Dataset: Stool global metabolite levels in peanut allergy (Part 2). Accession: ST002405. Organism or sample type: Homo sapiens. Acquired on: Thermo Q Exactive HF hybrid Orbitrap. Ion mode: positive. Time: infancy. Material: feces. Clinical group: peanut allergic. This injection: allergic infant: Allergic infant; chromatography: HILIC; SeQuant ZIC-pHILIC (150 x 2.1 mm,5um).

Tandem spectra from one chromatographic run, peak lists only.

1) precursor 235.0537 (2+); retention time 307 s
- 70.0659   38%
- 81.0454   13%
- 82.0532   35%
- 83.0611   20%
- 93.0452   17%
- 110.0717   100%
- 162.1025   9%
- 166.0609   7%
- 207.1235   6%

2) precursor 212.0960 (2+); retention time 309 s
- 70.0659   17%
- 125.0712   34%
- 153.0659   4%
- 195.0766   100%
- 212.0957   14%

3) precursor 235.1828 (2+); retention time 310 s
- 70.0659   43%
- 81.0454   12%
- 82.0533   31%
- 83.0611   21%
- 93.0452   15%
- 110.0717   100%
- 162.1028   8%
- 166.0611   11%
- 207.1241   8%

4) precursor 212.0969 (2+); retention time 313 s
- 70.0659   16%
- 125.0712   31%
- 153.0660   4%
- 195.0766   100%
- 212.0993   7%

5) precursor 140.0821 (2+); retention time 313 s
- 54.0347   8%
- 81.0454   78%
- 122.0716   29%
- 140.0819   100%

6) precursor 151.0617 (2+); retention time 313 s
- 55.0299   3%
- 82.0404   3%
- 94.0406   5%
- 110.0353   14%
- 124.0512   1%
- 151.0616   100%

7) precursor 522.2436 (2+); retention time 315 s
- 70.0659   27%
- 70.6912   1%
- 85.6894   1%
- 91.0549   17%
- 98.0603   1%
- 103.0546   4%
- 105.0704   8%
- 115.0551   1%
- 117.0574   1%
- 117.0701   1%
- 120.0809   7%
- 128.0620   2%
- 129.0703   1%
- 130.0655   5%
- 131.4289   1%
- 132.0806   4%
- 144.0805   2%
- 198.0918   2%
- 213.1232   14%
- 217.1339   2%
- 228.1012   4%
- 245.1285   2%
- 246.1121   3%
- 264.1230   8%
- 282.1350   1%
- 295.1444   16%
- 323.1389   3%
- 325.1540   12%
- 343.1653   24%
- 360.1925   2%
- 371.1589   4%
- 438.2021   11%
- 468.2136   5%
- 486.2233   24%
- 504.2334   16%
- 522.2448   100%

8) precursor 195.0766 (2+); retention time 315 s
- 70.0659   55%
- 98.0606   6%
- 125.0713   89%
- 153.0660   25%
- 195.0768   100%

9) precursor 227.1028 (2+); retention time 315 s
- 70.0659   88%
- 84.0451   27%
- 125.0713   8%
- 130.0864   8%
- 181.0971   42%
- 182.1005   4%
- 209.0922   100%
- 210.0954   23%
- 227.1028   12%

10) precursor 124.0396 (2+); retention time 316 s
- 53.0396   1%
- 78.0346   4%
- 80.0502   15%
- 96.0450   8%
- 124.0396   100%

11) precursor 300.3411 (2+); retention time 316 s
- 50.8765   75%
- 56.1089   82%
- 58.9382   70%
- 59.1186   68%
- 70.5015   65%
- 77.7462   68%
- 77.7533   79%
- 78.6347   70%
- 78.7004   83%
- 80.1280   82%
- 85.9358   91%
- 86.0974   95%
- 86.3674   100%
- 107.8849   94%
- 153.7779   75%
- 156.3672   89%
- 310.2532   78%

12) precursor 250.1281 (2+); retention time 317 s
- 60.0454   8%
- 78.4323   5%
- 84.0451   41%
- 96.0450   13%
- 98.0609   7%
- 126.0552   100%
- 138.0552   18%
- 144.0657   28%
- 168.0654   11%
- 186.0762   33%
- 204.0867   47%
